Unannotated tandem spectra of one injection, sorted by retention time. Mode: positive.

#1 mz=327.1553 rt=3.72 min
dominant [>20%]: 115.0517 128.0616 129.0689 141.0740 155.0859 165.0695 166.0811 167.0832 181.0661 191.0860 194.0735 197.0613 199.0746 203.0827 211.0754 212.0770 235.0769 245.0969 247.0767
intermediate [5-20%]: 153.0711 154.0772 178.0768 179.0808 183.0808 190.0787 198.0901 206.0689 219.0831 220.0884 221.0917 234.0688 235.1091 246.0946 249.0880 291.0981 325.1987

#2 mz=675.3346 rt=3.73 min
dominant [>20%]: 151.0394
intermediate [5-20%]: 137.0604 152.0425 169.0511 181.0502 313.0917
minor [<5%]: 295.0861

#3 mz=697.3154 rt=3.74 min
dominant [>20%]: 61.9067 123.0822 129.0687 133.0660 137.0622 153.0965 161.0595 181.0489 205.1207 213.1199 223.1340 238.1320 247.1360 249.1533 264.9197 272.1078 307.1219 309.1626 338.1763 347.1912 351.1657 365.1905 367.1429 369.2289 379.1741 379.2320 383.1462 399.1078 423.1248 429.1981 431.1984 435.2091 435.2426 541.3096 695.2446 695.3509

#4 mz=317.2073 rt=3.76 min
dominant [>20%]: 107.0490
intermediate [5-20%]: 67.0327 103.8590 105.0338 105.0675 117.0680 128.0236 132.0599 133.0658 133.0929 143.0852 144.0574 145.0659 145.0998 147.0778 152.0739 153.0680 156.0915 158.0929 161.0999 165.0668 169.0579 169.1200 171.0781 190.0760 192.0909 210.0652 211.0710 213.0792 214.0993 227.0542 237.0869 241.0838 246.1023 249.1438

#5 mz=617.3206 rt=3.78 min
dominant [>20%]: 91.0539 93.0706 117.0688 119.0855 120.0931 133.0661 134.0969 143.0788 161.0680 161.1099 163.1837 167.0712 169.0967 173.0586 185.0957 191.0504 210.0826 233.1168 237.1662 249.0339 267.1488 273.0992 275.0722 320.6980 333.1757 335.0938 335.1389 335.1787 349.1885 351.2100 365.1466 375.2167 387.1450 432.7670 547.3126 615.2509

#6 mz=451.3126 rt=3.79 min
dominant [>20%]: 66.0593 93.0752 109.0577 117.0681 147.1241 152.0559 158.1118 161.1377 169.8111 173.1337 181.0469 183.0820 193.1167 195.0789 195.0983 205.0946 207.0706 209.1095 223.0917 236.1353 251.0646 251.1246 268.1563 275.1340 293.1246 297.0771 307.1498 317.1814 321.1540 382.0305 398.8706 415.2103 431.2393 433.2513 435.2741 449.2480

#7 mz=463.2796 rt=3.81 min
dominant [>20%]: 107.0501 117.0702 129.0674 131.0491 133.0619 144.0579 145.0645 147.0798 149.0617 159.0793 173.0589 197.0645 213.1236 461.2061
intermediate [5-20%]: 108.0588 121.0677 141.0697 148.0853 155.0814 157.0659 161.0557 165.0849 171.0833 174.0625 187.1142 190.1300 198.0705 212.0816 223.0716 255.1241 272.0946 283.1806 331.1843 351.1819 445.2747 449.2567

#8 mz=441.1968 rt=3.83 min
dominant [>20%]: 159.1170 231.1391 233.0786 233.1501 277.0881 297.1096 439.2231 439.2646
intermediate [5-20%]: 91.0527 92.0535 115.0521 127.0780 137.0698 161.0603 167.0663 175.1518 191.0723 194.0940 202.0668 207.1134 216.0092 224.1062 227.1259 234.1509 239.0653 248.1527 255.0318 259.1246 261.1043 266.1702 267.1151 293.1550 309.1531 380.0584 394.1583 396.1941

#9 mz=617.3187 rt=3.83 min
dominant [>20%]: 105.0741 112.9967 135.0741 135.1148 145.0674 151.0790 160.0766 165.0901 181.0503 183.1142 185.1216 195.0886 210.0853 211.0722 223.0002 227.1145 231.1322 259.0904 287.1664 298.1522 306.0896 308.1177 322.1845 335.1843 337.2050 369.2239 374.1541 377.1895 386.1848 387.1467 437.2129 442.1484 497.2907 603.2712 615.2374 615.3376

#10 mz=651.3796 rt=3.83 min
dominant [>20%]: 148.0803 157.0954 159.1120 163.0744 177.0542 184.0745 197.0445 209.1306 231.1352 232.1050 233.0783 233.1148 233.1516 234.1540 235.1327 267.1647 321.2108 351.2183 352.2146 364.2202 441.1468 442.1552 443.1811 453.1335 597.1982 598.1927 649.3417 651.3787
intermediate [5-20%]: 207.0658 216.0939 294.1398 321.0825 351.1843 365.1012 515.1627 517.1564

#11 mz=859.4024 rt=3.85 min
dominant [>20%]: 441.1498 442.1516
intermediate [5-20%]: 95.0461 100.0580 107.0494 125.0595 143.0871 173.1294 177.0858 180.0807 181.1179 183.1189 185.1327 232.1006 283.1615 287.9857 313.1060 317.1713 334.7108 350.2133 370.1592 392.7500 419.1292 429.1339 437.1853 438.1777 438.2165 443.1605 445.1785 476.2703 491.2030 501.2138 519.2612 543.2537 562.3048 675.3918

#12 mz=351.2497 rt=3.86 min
dominant [>20%]: 53.8947 91.0569 105.0687 109.0626 109.1054 115.0521 129.0673 135.0888 142.1755 146.0587 146.1075 147.0852 153.0947 167.0727 169.1042 174.0925 175.0462 179.1053 183.0778 183.1087 193.1262 212.1019 233.1075 238.1163 247.1825 267.0208 279.1491 283.0933 287.0618 294.0988 299.1847 323.1774 333.1664 333.2018 349.1674 349.1961

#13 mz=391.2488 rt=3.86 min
dominant [>20%]: 104.1164 125.0581 139.0472 149.0223 153.0947 155.0843 159.0969 161.0972 167.0730 170.0676 171.1030 176.0606 181.0801 182.0527 189.1072 193.1753 202.0600 219.0740 219.1093 223.1189 240.0752 242.0880 245.1452 248.0179 251.1226 255.0715 259.0839 263.1325 266.0826 267.1053 291.1767 343.1342 373.1985 374.2015 389.1979 389.2540

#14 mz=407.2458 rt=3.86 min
dominant [>20%]: 137.0596 208.0668 233.1179 251.1240 252.1285 291.1559 293.1367 351.1649 405.1882
intermediate [5-20%]: 97.0661 103.0316 109.0671 110.0379 121.0778 122.0403 139.0746 149.0598 153.0184 154.0821 164.0713 167.0717 195.0855 204.1216 223.1008 223.2704 226.8682 234.1135 249.1136 265.1377 289.1357 300.8346 306.0721 326.1549 348.0768 389.1956 391.2526

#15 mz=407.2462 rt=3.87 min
dominant [>20%]: 167.0659 171.0831 197.0766 251.1248 252.1263 291.1540 293.1350 405.1836
intermediate [5-20%]: 99.0442 109.0348 109.0686 123.0464 125.1019 165.0254 165.0937 172.0886 175.1121 179.0682 184.0922 199.0791 206.1181 215.1071 233.1136 234.1188 244.1562 265.1423 266.1086 275.1282 288.0939 293.0632 348.2365 361.1581 385.2280 389.1927 390.2006 405.2203

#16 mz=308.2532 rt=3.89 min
dominant [>20%]: 94.0652 122.0585 123.0650 136.0748 137.0813 179.1283 192.1367 262.2107 290.2092
intermediate [5-20%]: 55.8925 68.9593 80.0840 95.0714 105.0702 118.0706 124.0698 128.0634 134.0830 136.1007 149.0856 162.0895 176.2111 178.1250 179.1613 180.1368 181.0721 189.0628 190.1147 193.1498 194.1447 194.1623 206.1546 224.0884 248.1904 263.2187 291.2158

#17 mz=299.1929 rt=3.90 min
dominant [>20%]: 105.0701 106.0734 107.0490
intermediate [5-20%]: 76.9948 84.9150 95.0849 95.9848 103.0539 106.0433 109.0307 112.1528 115.0532 128.0640 133.0635 143.0875 145.0723 153.0850 159.0826 165.0663 169.0656 172.9845 175.1086 178.1009 179.0930 180.0568 181.0840 182.0686 185.0865 187.0695 197.0589 209.0778 214.0904 225.0911 226.0663 253.0477 297.1639

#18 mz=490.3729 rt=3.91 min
dominant [>20%]: 125.0618 127.1071 128.9680 138.0728 159.1245 162.0552 167.1088 168.0708 169.0113 181.0519 181.8517 185.1217 194.1162 203.1395 231.1172 248.1340 249.1418 253.0793 267.1570 278.0904 287.8644 293.1709 309.1182 309.1680 309.9285 323.1525 331.1660 399.2636 413.0896 413.2270 423.2911 436.2029 453.2980 455.2917 471.2281 476.2766

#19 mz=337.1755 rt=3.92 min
dominant [>20%]: 159.0793 181.0627 335.1864
intermediate [5-20%]: 107.0875 109.0659 110.0566 120.0777 125.0995 135.0425 143.0660 145.1044 146.0738 149.0667 162.1488 167.0290 167.0832 169.1016 174.0872 175.0646 177.0990 181.0399 181.9829 183.0333 183.0791 203.1425 207.0812 209.0517 215.0661 216.0266 219.0756 223.0416 229.1110 241.1421 289.0395 291.2155 333.9544

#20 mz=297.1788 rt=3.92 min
dominant [>20%]: 105.0696 107.0479 133.0649 211.0755 237.0871
intermediate [5-20%]: 115.0532 116.1017 121.1084 132.0506 134.0676 151.0715 151.1155 151.1546 153.0676 156.0614 157.0966 160.1118 165.0723 180.0966 183.0833 189.0663 192.1071 194.0748 203.0836 205.0630 206.0666 212.0907 213.0470 214.0553 216.0907 231.1261 234.0678 243.0821 247.0668 277.1161 295.1944

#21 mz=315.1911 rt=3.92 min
dominant [>20%]: 107.0491
intermediate [5-20%]: 105.0701 108.0519 133.0639 165.0695 191.0850 211.0756 259.1111
minor [<5%]: 103.0534

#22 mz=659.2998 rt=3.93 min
dominant [>20%]: 181.0485 349.1957 351.2140
intermediate [5-20%]: 117.0769 145.0621 161.0921 163.0746 168.0869 173.0664 182.0504 199.0537 209.0855 211.1270 213.1268 223.8233 231.1170 235.1003 255.1706 263.1625 277.1856 287.1696 291.0971 296.0013 311.0832 325.1020 335.1849 338.1401 340.0909 347.1458 350.1611 363.1831 368.1164 391.2140 415.1373 416.1368 465.2465

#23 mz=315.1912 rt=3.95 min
dominant [>20%]: 107.0482 165.0701 183.0801 211.0748
intermediate [5-20%]: 105.0714 115.0518 128.0617 133.0667 141.0670 153.0693 154.0742 155.0813 166.0784 168.0573 181.0635 182.0705 189.0694 191.0853 199.0760 202.0796 203.0822 212.0766 218.0719 219.0809 231.0820 231.1161 232.0841 234.0651 237.0912 239.0833 244.0901 247.0720 249.0919 254.0834 259.1111 260.1147

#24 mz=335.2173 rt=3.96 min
dominant [>20%]: 74.9944 79.9382 97.0633 105.0719 108.0797 108.9933 117.0702 119.0537 121.0473 121.0932 124.0610 128.0685 131.0788 133.0647 137.0605 141.0232 144.0788 162.0629 164.0665 165.0664 167.0666 173.1109 177.0860 185.0974 207.1093 216.1379 231.1082 232.0857 237.1111 274.1551 288.1649 293.0771 296.1008 306.1768 333.1714 333.2013

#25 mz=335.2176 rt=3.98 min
dominant [>20%]: 95.8602 103.0579 107.0917 117.0702 119.0887 122.0360 123.0067 128.0618 135.0869 137.0605 141.0680 151.0406 151.1069 157.1042 165.0637 167.0742 173.1048 176.0818 181.0598 187.0800 189.0601 197.0501 203.1002 209.0174 241.1238 248.1402 253.0983 253.1869 255.9758 259.1512 263.1101 288.1040 302.1883 316.2266 317.0900 333.1634

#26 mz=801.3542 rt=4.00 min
dominant [>20%]: 97.0633 107.0491 107.0855 125.0945 133.0626 137.0610 151.0759 153.0549 157.1004 159.1137 163.0708 169.0954 175.0334 185.0919 203.1204 209.1214 210.1315 211.1271 219.1418 249.1499 273.1490 289.1780 335.1868 369.1297 383.1778 385.1268 391.2541 393.0853 399.1408 409.2126 418.2303 437.2361 437.2994 447.2724 506.1724 790.1686

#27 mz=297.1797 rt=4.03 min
dominant [>20%]: 115.0529 128.0605 153.0695 155.0868 165.0704 166.0757 167.0825 169.0659 178.0764 179.0843 181.0653 183.0814 189.0695 190.0763 191.0847 194.0732 195.0788 197.0581 199.0755 202.0768 203.0841 205.0648 206.0689 209.0950 210.0700 211.0736 218.0739 219.0788 220.0821 221.0944 223.0765 231.0804 232.0863 233.0948 235.0759 237.0891

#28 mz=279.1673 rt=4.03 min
dominant [>20%]: 105.0730 115.0518 131.0486 141.0681 152.0603 153.0610 165.0682 169.0673 178.0767 179.0932 181.0658 189.0710 190.0776 191.0854 193.0647 194.0682 197.0616 199.0726 202.0756 203.0847 205.0997 207.0795 209.0965 210.0674 211.0802 219.0794 221.0902 223.0754 224.0826 225.0907 231.0865 233.0952 237.0918 238.1007 251.1092 261.1252

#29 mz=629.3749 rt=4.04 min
dominant [>20%]: 199.0760 211.0768 223.0757 237.0886 238.0964 251.1079 261.1276 279.1382 280.1411 297.1486
intermediate [5-20%]: 167.0713 177.0545 191.0732 195.0798 197.0624 200.0803 209.0873 210.0696 212.0826 213.0885 219.0806 223.1080 224.0797 225.0919 226.0955 233.0998 233.1376 236.0836 249.0954 250.0992 251.1438 252.1088 264.1163 265.1161 277.1300 298.1519

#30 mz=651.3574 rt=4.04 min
dominant [>20%]: 117.0875 131.0808 153.0525 155.0869 157.1029 181.0539 201.1283 211.0733 237.0990 293.1668 317.1765 335.1786 337.1410 337.1993 338.1450 391.1959 403.1804 423.1882 451.2912 476.2032 649.3541
intermediate [5-20%]: 123.0907 137.0793 143.1090 175.1141 178.0592 179.0763 185.1118 271.2065 291.1416 337.1021 355.1155 431.2477 547.6897 595.2496 599.2274

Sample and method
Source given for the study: LapTop
MS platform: maXis
Study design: 47 runs from 96-well plate positions, measured on a maXis instrument.
Data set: LapTop v2
